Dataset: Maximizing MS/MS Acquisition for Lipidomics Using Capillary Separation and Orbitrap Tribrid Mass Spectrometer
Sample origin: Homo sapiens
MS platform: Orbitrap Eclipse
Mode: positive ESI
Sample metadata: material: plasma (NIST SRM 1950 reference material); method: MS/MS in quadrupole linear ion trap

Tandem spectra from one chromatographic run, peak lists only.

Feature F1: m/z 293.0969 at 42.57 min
57.005 15
59.010 18
68.980 5
71.032 7
81.032 8
83.080 5
85.033 5
95.022 8
97.087 6
101.053 100
122.980 97
133.099 5
148.985 19
177.007 6
180.953 5
190.875 6
197.023 15
202.166 6
233.029 6
251.105 8
265.091 6
275.065 8

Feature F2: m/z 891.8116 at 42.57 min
81.069 21
93.032 10
95.939 8
109.031 10
339.187 7
354.746 8
565.682 10
590.531 22
590.877 9
591.558 100
592.548 40
592.949 16
593.726 32
594.487 18
594.870 11
602.723 12
603.569 49
604.638 47
621.310 8
623.571 28
806.602 17
873.975 9

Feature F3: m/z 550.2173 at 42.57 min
149.002 3
221.150 5
222.111 6
223.140 6
224.154 4
225.128 5
225.996 4
226.932 3
239.074 7
240.098 7
241.104 9
242.011 3
300.102 3
300.982 2
357.032 8
371.136 4
372.150 3
384.748 100
425.710 3
426.781 57
468.881 26
510.942 14

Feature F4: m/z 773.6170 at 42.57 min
125.057 24
166.925 5
183.999 100
185.057 9
221.086 4
239.216 7
295.190 5
382.470 5
424.800 12
466.893 13
481.737 6
508.874 20
512.607 6
513.057 4
513.956 7
524.867 6
540.869 9
576.890 10
604.018 7
649.525 6
671.722 5
714.035 11

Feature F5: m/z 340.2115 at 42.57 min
55.011 22
56.961 100
58.961 20
68.996 14
83.075 22
85.103 22
95.009 23
97.104 17
100.038 55
101.968 17
122.929 25
149.053 17
165.203 24
209.908 27
213.125 24
220.860 16
221.261 37
227.165 40
249.155 42
267.169 28
277.019 22
284.011 28

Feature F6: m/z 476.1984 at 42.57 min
73.080 16
88.082 23
91.061 15
123.145 23
142.103 100
149.035 22
221.169 22
222.987 19
225.030 24
225.961 22
226.986 21
228.038 19
239.051 26
240.165 39
241.135 24
242.073 23
296.111 19
297.103 20
298.192 20
302.128 23
372.150 49
412.256 19

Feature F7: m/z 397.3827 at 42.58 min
56.954 36
71.020 24
83.111 22
84.948 22
97.057 14
100.944 11
102.128 23
109.027 13
121.036 15
131.073 11
147.130 21
148.121 14
149.106 13
161.149 17
162.060 20
175.054 11
229.284 16
287.234 10
356.355 28
356.815 100
370.674 92
371.096 38

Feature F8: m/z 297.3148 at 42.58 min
54.996 34
56.992 47
69.066 24
71.009 22
72.984 24
81.068 24
83.091 18
85.023 15
91.058 22
93.039 12
94.969 13
97.031 25
109.020 8
121.151 8
123.109 9
139.079 13
225.129 41
226.051 19
227.011 100
228.961 17
281.082 16
282.966 25

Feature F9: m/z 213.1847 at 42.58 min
57.080 98
68.945 100
71.042 30
81.044 32
83.055 48
93.061 32
95.064 33
97.133 24
98.934 69
107.097 25
109.052 31
111.038 41
125.976 26
135.087 27
139.000 25
141.125 36
143.056 32
153.108 35
157.102 41
166.940 23
185.058 28
195.066 23

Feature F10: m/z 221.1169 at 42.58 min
56.998 7
73.041 100
74.015 60
74.995 5
86.991 12
91.033 94
92.014 51
94.986 10
105.056 7
105.923 4
120.078 5
122.009 3
133.912 4
136.129 4
138.088 10
162.005 4
166.016 15
175.988 5
179.091 4
180.115 14
194.120 6
207.927 5

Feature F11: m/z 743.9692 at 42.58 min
184.119 7
355.078 8
357.041 6
384.887 19
400.780 5
412.889 35
428.103 8
429.210 9
441.812 6
454.770 20
468.945 8
469.775 25
496.872 52
497.283 6
511.768 60
512.514 5
525.837 7
538.905 100
578.793 11
620.794 73
621.256 6
702.024 8

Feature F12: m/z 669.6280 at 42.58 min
81.088 8
95.084 11
97.019 6
109.052 6
111.125 7
122.980 7
135.014 13
136.158 11
147.080 15
148.184 16
149.067 11
151.178 8
161.123 24
162.045 12
176.189 5
243.291 5
244.266 5
259.126 8
369.402 25
370.383 84
371.411 100
372.333 34

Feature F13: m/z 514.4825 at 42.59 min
73.952 32
100.125 64
102.111 25
119.056 33
123.040 20
291.102 16
356.158 13
357.067 38
383.751 13
384.969 100
398.311 16
398.930 35
400.219 17
401.826 17
402.402 13
403.172 13
426.928 28
430.897 15
441.754 26
458.101 18
461.359 16
468.720 22

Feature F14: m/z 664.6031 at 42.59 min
369.278 36
386.839 10
414.784 19
429.750 17
439.201 9
440.193 10
456.853 27
471.524 10
471.955 12
485.886 9
495.252 28
496.335 100
498.808 24
512.920 7
513.833 36
527.883 6
540.918 38
551.156 6
551.484 11
552.395 79
608.424 52
622.894 39

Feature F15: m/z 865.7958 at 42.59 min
81.008 18
83.109 30
95.051 35
184.066 27
564.696 46
565.663 98
566.623 51
567.501 36
568.587 28
577.644 27
578.521 30
578.956 20
579.643 41
580.482 25
590.519 44
591.584 100
592.532 51
593.656 30
597.486 59
605.615 33
721.513 44
780.506 34

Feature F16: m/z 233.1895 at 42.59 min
56.976 100
59.039 26
69.074 38
80.998 25
83.032 27
93.027 34
95.037 40
105.041 25
107.124 66
109.053 27
121.105 61
130.976 39
135.147 44
144.993 30
149.084 50
159.061 26
163.088 30
173.048 35
177.083 86
178.054 31
191.092 30
205.115 38

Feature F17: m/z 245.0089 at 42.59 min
54.939 96
55.969 37
56.942 36
72.981 33
83.068 65
84.044 49
95.084 36
99.045 100
105.003 37
109.056 36
118.938 54
121.143 44
132.933 32
144.952 74
147.086 31
161.052 91
163.003 73
175.101 35
189.103 38
199.044 42
203.165 54
227.104 35

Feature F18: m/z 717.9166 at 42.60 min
184.116 77
386.417 34
386.764 51
401.466 35
401.877 31
428.692 89
470.658 31
471.012 48
484.807 38
497.794 29
512.774 70
513.122 66
515.884 29
516.805 53
523.814 100
544.841 36
552.103 41
552.876 44
565.932 52
566.821 29
580.982 95
607.942 46

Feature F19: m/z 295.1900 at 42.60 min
56.964 13
72.972 20
91.070 21
108.992 2
136.940 2
161.090 3
221.113 5
222.284 2
225.029 100
227.024 17
239.115 2
249.053 3
277.178 3

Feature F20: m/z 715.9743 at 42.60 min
121.099 9
356.787 29
384.854 45
399.930 18
400.889 9
426.846 79
441.674 32
467.802 14
468.905 53
472.892 10
483.824 30
510.940 100
514.768 39
521.953 14
536.838 10
542.860 24
543.233 10
563.954 11
564.923 10
578.879 44
591.911 21
606.038 18

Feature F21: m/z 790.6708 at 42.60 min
142.045 25
184.020 100
185.037 32
186.128 9
607.332 3
731.556 3
772.717 2
790.682 10

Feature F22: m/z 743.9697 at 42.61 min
184.061 100
385.684 13
401.820 13
413.858 21
427.750 32
428.856 18
454.732 23
455.860 45
470.015 24
470.977 36
497.096 13
497.723 71
511.766 20
512.754 79
526.867 13
538.914 20
540.015 80
567.800 11
603.456 15
620.781 14
621.919 90
703.146 21

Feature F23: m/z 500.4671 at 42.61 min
56.915 4
59.033 3
74.032 100
86.048 3
97.044 3
101.023 2
102.137 9
185.124 5
203.177 11
358.058 2
384.752 2
393.316 2
402.915 5
444.492 3
447.412 2
458.187 3
500.464 10

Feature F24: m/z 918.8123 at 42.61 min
74.081 100
102.019 8
106.996 7
111.128 8
123.101 8
212.018 14
407.103 7
443.527 8
593.572 8
597.477 7
613.247 9
625.021 9
636.423 8
641.183 11
647.673 9
650.579 26
665.694 7
691.561 9
774.471 10
816.839 8
820.683 7
900.922 8

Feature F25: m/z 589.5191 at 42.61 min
67.018 38
69.018 31
71.022 13
78.969 9
81.064 81
83.090 58
85.013 17
92.999 14
95.000 100
97.069 51
107.076 14
109.057 67
111.076 27
121.100 34
135.082 28
137.069 20
149.079 17
151.067 12
163.143 12
251.142 12
263.208 21
265.095 19

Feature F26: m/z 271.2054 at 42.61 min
54.923 40
56.968 100
68.979 34
71.043 28
81.068 46
83.087 34
85.052 35
88.072 64
95.011 45
97.090 44
99.063 35
109.124 45
123.123 31
130.005 60
142.075 78
145.007 37
147.023 58
161.068 29
211.194 30
215.034 37
229.202 83
253.094 32

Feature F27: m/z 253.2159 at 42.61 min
57.031 73
66.946 14
69.010 33
71.020 23
81.051 39
84.998 16
94.967 45
97.047 42
98.923 85
107.088 18
111.101 16
123.035 24
134.980 14
137.121 21
141.073 100
151.006 19
169.003 19
179.094 48
197.181 93
211.144 24
228.969 24
235.175 18

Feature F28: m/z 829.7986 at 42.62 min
81.023 5
95.016 9
97.063 6
109.064 4
135.042 4
147.072 6
182.033 8
184.036 26
225.217 8
299.031 6
354.858 9
355.171 7
523.550 11
524.619 28
525.535 31
570.591 17
571.592 100
572.651 99
648.407 11
648.772 6
772.438 4
813.733 5

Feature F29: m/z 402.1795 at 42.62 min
73.019 20
91.028 14
99.054 100
129.011 13
148.980 32
167.028 23
171.168 33
184.994 12
221.002 42
222.052 49
225.100 93
226.042 91
227.001 15
228.005 16
239.072 45
240.043 44
294.933 13
295.258 15
296.044 82
299.132 13
299.944 25
314.076 13

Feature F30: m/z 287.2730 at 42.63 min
56.938 23
68.981 80
81.005 63
83.033 32
95.097 78
97.022 25
99.021 100
105.056 38
107.054 30
109.056 43
111.021 61
121.143 37
123.142 33
125.017 23
133.071 43
135.078 55
147.086 68
161.040 65
175.064 57
177.123 22
189.090 27
269.196 30
